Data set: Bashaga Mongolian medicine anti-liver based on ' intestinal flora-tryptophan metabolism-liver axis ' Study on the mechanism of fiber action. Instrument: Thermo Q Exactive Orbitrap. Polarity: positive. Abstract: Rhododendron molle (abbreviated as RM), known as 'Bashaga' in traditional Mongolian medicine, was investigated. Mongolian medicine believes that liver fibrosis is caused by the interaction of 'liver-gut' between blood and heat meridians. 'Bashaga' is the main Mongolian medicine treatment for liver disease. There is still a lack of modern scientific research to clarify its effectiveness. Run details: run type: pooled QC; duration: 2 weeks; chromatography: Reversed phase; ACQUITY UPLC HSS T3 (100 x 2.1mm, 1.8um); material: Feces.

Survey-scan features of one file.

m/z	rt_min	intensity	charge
149.133	5.27	6.9e5	-
181.122	5.27	6.6e5	-
490.247	5.27	6.5e5	-
119.086	5.27	6.4e5	-
233.154	5.27	6.3e5	-
412.233	5.27	6.0e5	1
475.340	5.27	6.0e5	1
487.238	5.27	5.6e5	-
447.219	5.27	5.3e5	-
121.102	5.27	5.1e5	-
441.337	5.27	5.1e5	-
201.164	5.27	4.6e5	-
203.143	5.27	4.5e5	-
257.226	5.27	4.5e5	-
487.305	5.27	4.3e5	-
487.342	5.27	3.9e5	-
249.185	5.27	3.9e5	-
163.148	5.27	3.8e5	-
187.148	5.27	3.7e5	-
501.319	5.27	3.7e5	-
185.133	5.27	3.6e5	-
159.117	5.27	3.6e5	-
209.154	5.27	3.4e5	-
443.316	5.27	3.4e5	-
145.101	5.27	3.3e5	-
193.122	5.27	3.2e5	-
319.190	5.27	3.1e5	-
205.159	5.27	3.1e5	-
131.086	5.27	3.0e5	-
105.070	5.27	2.9e5	-
291.232	5.27	2.9e5	-
489.321	5.27	2.9e5	-
529.350	5.27	2.9e5	-
301.216	5.27	2.8e5	-
547.361	5.27	2.8e5	-
297.258	5.27	2.8e5	-
270.279	5.27	2.7e5	-
499.303	5.27	2.6e5	-
167.107	5.27	2.5e5	-
480.315	5.27	2.5e5	-
107.086	5.27	2.5e5	-
217.195	5.27	2.5e5	-
427.284	5.27	2.4e5	-
236.173	5.27	2.3e5	-
485.288	5.27	2.3e5	-
287.201	5.27	2.2e5	-
189.127	5.27	2.2e5	-
151.112	5.27	2.2e5	-
517.351	5.27	2.2e5	-
169.122	5.27	2.1e5	-
533.345	5.27	2.0e5	-
229.159	5.27	1.9e5	-
177.128	5.27	1.9e5	-
208.040	5.27	1.8e5	-
469.294	5.27	1.8e5	-
203.107	5.27	1.8e5	-
503.336	5.27	1.7e5	-
513.356	5.27	1.6e5	-
281.248	5.30	1.5e6	-
617.331	5.30	1.4e6	-
158.154	5.30	1.2e6	-
263.237	5.30	7.6e5	-
875.476	5.30	6.1e5	-
464.358	5.30	3.9e5	-
223.169	5.30	3.2e5	-
399.326	5.30	3.2e5	-
411.272	5.30	2.7e5	-
269.175	5.30	2.5e5	-
326.305	5.30	2.3e5	-
280.235	5.30	2.3e5	-
208.061	5.30	1.8e5	-
367.247	5.30	1.7e5	-
467.277	5.30	1.6e5	-
457.295	5.34	2.1e5	-
387.289	5.34	1.7e5	-
439.357	5.38	2.2e6	1
335.258	5.38	1.8e6	-
407.327	5.38	1.3e6	1
455.316	5.38	1.2e6	1
317.248	5.38	5.8e5	-
421.346	5.38	3.7e5	1
482.330	5.38	2.6e5	-
309.242	5.38	1.9e5	-
323.258	5.38	1.8e5	-
595.349	5.41	2.4e6	1
651.283	5.41	2.2e6	-
110.522	5.41	1.2e6	-
225.149	5.41	1.0e6	-
425.340	5.41	6.9e5	-
177.164	5.41	4.7e5	-
328.284	5.41	4.2e5	-
409.346	5.41	3.8e5	-
658.327	5.41	3.5e5	-
435.326	5.41	2.9e5	-
445.332	5.41	2.5e5	-
593.332	5.41	1.8e5	-
183.989	5.41	1.4e5	-
471.347	5.45	2.2e6	1
453.336	5.45	1.6e6	1
270.300	5.45	8.4e5	-
270.328	5.45	3.7e5	-
473.326	5.49	1.4e6	1
330.300	5.49	1.2e6	1
457.368	5.49	9.0e5	1
167.070	5.49	4.3e5	-
193.086	5.49	1.7e5	-
401.338	5.49	1.5e5	-
558.385	5.52	1.4e6	1
448.325	5.52	8.8e5	1
470.276	5.52	8.7e5	1
466.335	5.52	6.4e5	1
427.173	5.52	3.6e5	-
746.416	5.52	3.4e5	-
751.371	5.52	2.5e5	-
327.268	5.52	2.4e5	-
443.288	5.56	1.7e6	1
403.296	5.56	1.4e6	1
475.252	5.56	7.3e5	-
277.180	5.56	6.1e5	-
501.321	5.56	4.9e5	-
132.081	5.56	3.8e5	-
309.206	5.56	3.6e5	-
285.646	5.56	3.3e5	-
276.659	5.56	2.0e5	-
483.310	5.56	2.0e5	-
107.086	5.59	7.4e5	-
264.132	5.59	4.3e5	-
123.080	5.59	4.3e5	-
262.144	5.59	2.5e5	-
284.331	5.63	2.1e6	1
226.123	5.63	1.6e6	-
351.337	5.63	1.5e6	-
396.311	5.63	1.5e6	1
450.405	5.63	1.4e6	1
256.146	5.63	1.1e6	2
156.120	5.63	7.7e5	-
316.321	5.63	5.3e5	-
172.170	5.63	4.3e5	-
464.320	5.63	3.6e5	-
333.205	5.63	3.2e5	-
399.213	5.63	3.0e5	-
225.030	5.63	2.9e5	-
529.351	5.63	2.8e5	-
319.227	5.63	2.5e5	-
405.312	5.63	2.3e5	-
531.330	5.63	2.0e5	-
244.638	5.63	2.0e5	-
130.154	5.63	1.6e5	-
503.336	5.63	1.5e5	-
315.253	5.67	2.5e6	-
337.235	5.67	2.3e6	-
572.364	5.67	1.3e6	1
389.269	5.67	1.0e6	1
337.252	5.67	7.6e5	-
335.219	5.67	6.5e5	-
388.306	5.67	5.3e5	-
261.221	5.67	4.9e5	-
431.316	5.67	4.9e5	-
487.342	5.67	3.5e5	-
469.331	5.67	3.1e5	-
437.305	5.67	2.9e5	-
425.305	5.67	2.7e5	-
383.328	5.67	2.7e5	-
321.242	5.67	1.8e5	-
453.299	5.67	1.6e5	-
237.185	5.67	1.5e5	-
421.306	5.70	2.1e6	1
356.279	5.70	1.8e6	-
382.244	5.70	1.3e6	1
582.343	5.70	1.2e6	1
455.316	5.70	7.3e5	-
332.316	5.70	6.0e5	-
369.348	5.70	5.6e5	-
577.319	5.70	5.2e5	-
240.269	5.70	3.4e5	-
307.263	5.70	3.4e5	-
540.265	5.70	3.4e5	-
768.126	5.70	2.5e5	-
329.248	5.70	2.3e5	-
151.112	5.70	2.2e5	-
508.385	5.70	2.2e5	-
179.143	5.70	2.2e5	-
243.211	5.70	1.7e5	-
513.356	5.70	1.6e5	-
281.248	5.74	1.6e6	-
284.295	5.74	6.1e5	1
245.226	5.74	5.2e5	-
406.343	5.78	6.1e5	-
330.264	5.78	5.3e5	1
272.295	5.78	4.0e5	-
367.299	5.78	3.3e5	-
330.300	5.81	2.2e6	1
484.275	5.81	2.0e6	-
441.373	5.81	1.2e6	1
423.362	5.81	6.7e5	-
489.231	5.81	6.6e5	-
407.331	5.81	6.0e5	1
189.164	5.81	4.9e5	-
317.248	5.81	3.5e5	-
175.148	5.81	2.9e5	-
203.180	5.81	2.8e5	-
492.353	5.81	2.2e5	-
277.144	5.81	1.7e5	-
263.237	5.85	2.2e6	1
439.321	5.85	1.9e6	1
443.352	5.85	1.7e6	1
467.277	5.85	1.5e6	1
339.251	5.85	1.2e6	-
313.274	5.85	1.1e6	1
485.288	5.85	1.0e6	1
317.269	5.85	9.2e5	-
449.266	5.85	9.0e5	1
339.268	5.85	8.9e5	1
716.369	5.85	8.8e5	1
441.337	5.85	8.5e5	1
110.522	5.85	7.8e5	-
199.988	5.85	7.3e5	-
466.335	5.85	6.8e5	-
333.167	5.85	5.3e5	-
721.325	5.85	4.6e5	-
255.123	5.85	4.2e5	-
237.112	5.85	4.2e5	-
177.164	5.85	4.1e5	-
554.281	5.85	3.8e5	-
507.270	5.85	3.7e5	-
426.405	5.85	3.7e5	-
209.117	5.85	3.6e5	-
245.154	5.85	3.3e5	-
411.326	5.85	3.1e5	-
642.369	5.85	3.0e5	-
193.159	5.85	2.6e5	-
207.175	5.85	2.5e5	-
369.262	5.85	2.4e5	-
293.175	5.85	2.4e5	-
249.185	5.85	2.3e5	-
219.138	5.85	1.9e5	-
265.180	5.85	1.8e5	-
246.230	5.85	1.5e5	-
489.321	5.85	1.4e5	-
327.008	5.85	1.4e5	-
393.315	5.85	1.4e5	-
375.290	5.88	1.7e6	1
669.491	5.88	1.5e6	-
647.509	5.88	1.4e6	-
408.251	5.88	1.1e6	1
448.243	5.88	1.1e6	-
285.242	5.88	7.6e5	-
335.258	5.88	6.2e5	-
453.336	5.88	5.8e5	1
410.217	5.88	4.6e5	-
804.458	5.88	3.6e5	-
401.232	5.88	2.7e5	-
239.143	5.88	2.7e5	-
441.225	5.88	1.7e5	-
519.313	5.88	1.6e5	-
416.325	5.88	1.4e5	-
418.331	5.96	1.8e6	1
309.258	5.99	1.8e6	-
575.489	5.99	1.4e6	1
675.541	5.99	1.2e6	-
468.308	5.99	1.1e6	-
505.411	5.99	1.0e6	1
414.216	5.99	8.0e5	-
266.284	5.99	7.8e5	-
407.302	5.99	6.8e5	-
459.348	5.99	5.0e5	1
528.317	5.99	5.0e5	1
343.263	5.99	4.5e5	-
270.279	5.99	4.4e5	-
344.316	5.99	4.2e5	-
598.338	5.99	3.5e5	-
487.342	5.99	3.4e5	-
573.317	5.99	2.9e5	-
809.413	5.99	1.9e5	-
289.180	5.99	1.7e5	-
166.983	5.99	1.5e5	-
337.252	6.03	7.4e5	-
438.262	6.03	7.4e5	-
146.060	6.03	5.9e5	-
486.230	6.03	4.1e5	-
370.295	6.03	3.6e5	-
192.066	6.03	2.9e5	-
328.321	6.03	2.7e5	-
488.230	6.03	2.5e5	-
305.248	6.03	1.7e5	-
327.268	6.03	1.7e5	-
409.343	6.06	2.1e6	1
457.368	6.06	1.5e6	1
358.295	6.06	1.2e6	-
421.346	6.06	1.1e6	1
582.343	6.06	8.8e5	-
427.356	6.06	7.3e5	-
411.362	6.06	5.7e5	-
161.096	6.06	2.9e5	-
393.351	6.06	2.1e5	-
205.159	6.06	2.1e5	-
135.081	6.10	2.1e6	-
346.332	6.10	1.7e6	1
714.493	6.10	1.5e6	-
502.280	6.10	1.3e6	-
122.547	6.10	1.2e6	-
533.293	6.10	1.2e6	-
397.201	6.10	9.6e5	-
123.041	6.10	9.4e5	-
389.316	6.10	8.6e5	-
148.133	6.10	7.8e5	-
162.055	6.10	7.5e5	-
616.426	6.10	7.5e5	-
452.421	6.10	7.5e5	-
200.247	6.10	6.0e5	-
184.003	6.10	5.9e5	-
200.228	6.10	4.8e5	-
208.061	6.10	4.6e5	-
200.245	6.10	4.6e5	-
311.222	6.10	4.1e5	-
151.035	6.10	3.9e5	-
306.191	6.10	3.3e5	-
351.253	6.10	2.7e5	-
199.975	6.10	2.7e5	-
107.086	6.10	2.5e5	-
256.300	6.10	2.3e5	-
130.164	6.10	2.0e5	-
336.238	6.10	1.9e5	-
442.302	6.10	1.9e5	-
199.181	6.10	1.9e5	-
214.217	6.10	1.7e5	-
295.227	6.13	1.4e6	1
390.321	6.13	1.3e6	-
353.269	6.13	3.8e5	-
323.258	6.13	3.7e5	-
133.065	6.13	2.9e5	-
661.405	6.13	2.7e5	-
132.081	6.13	2.3e5	-
110.519	6.13	2.3e5	-
515.276	6.13	2.2e5	-
518.324	6.17	6.4e5	1
469.331	6.17	5.4e5	1
473.363	6.17	5.2e5	-
700.514	6.17	4.5e5	-
144.066	6.17	3.2e5	-
302.186	6.17	2.0e5	-
499.340	6.17	1.6e5	-
371.258	6.21	1.8e6	-
389.269	6.21	1.4e6	1
374.363	6.21	1.4e6	1
630.406	6.21	8.9e5	1
584.431	6.21	4.4e5	-
598.307	6.21	3.7e5	-
917.488	6.21	2.0e5	-
339.289	6.21	1.9e5	-
603.262	6.21	1.8e5	-
418.389	6.21	1.8e5	-
320.295	6.21	1.8e5	-
151.076	6.21	1.5e5	-
295.191	6.24	6.0e5	-
448.325	6.24	4.1e5	-
449.327	6.24	2.1e5	-
417.336	6.24	1.5e5	-
410.267	6.28	3.2e5	-
111.541	6.28	2.6e5	-
268.300	6.28	2.4e5	-
337.235	6.32	2.0e6	1
774.411	6.32	1.3e6	1
461.363	6.32	1.1e6	1
547.272	6.32	1.1e6	-
455.352	6.32	9.8e5	1
367.300	6.32	9.6e5	-
424.342	6.32	6.4e5	-
405.312	6.32	5.8e5	-
779.367	6.32	5.7e5	1
437.341	6.32	5.1e5	1
445.278	6.32	5.0e5	-
445.358	6.32	4.4e5	-
445.304	6.32	4.3e5	-
281.295	6.32	3.9e5	-
617.278	6.32	2.7e5	-
242.284	6.32	2.6e5	-
225.149	6.32	2.5e5	-
515.334	6.32	1.9e5	-
333.205	6.32	1.8e5	-
102.128	6.32	1.8e5	-
483.345	6.35	1.2e6	1
235.133	6.35	7.3e5	-
251.164	6.35	5.6e5	-
219.138	6.35	2.8e5	-
399.290	6.35	2.0e5	-
177.164	6.39	1.5e6	-
494.324	6.39	1.2e6	1
879.547	6.39	1.1e6	-
612.323	6.39	1.1e6	1
413.342	6.39	7.3e5	1
247.170	6.39	6.9e5	-
233.154	6.39	6.1e5	-
665.460	6.39	5.8e5	-
105.034	6.39	5.1e5	-
377.320	6.39	3.8e5	-
187.148	6.39	3.8e5	-
700.411	6.39	3.7e5	-
395.331	6.39	3.2e5	-
862.500	6.39	3.0e5	1
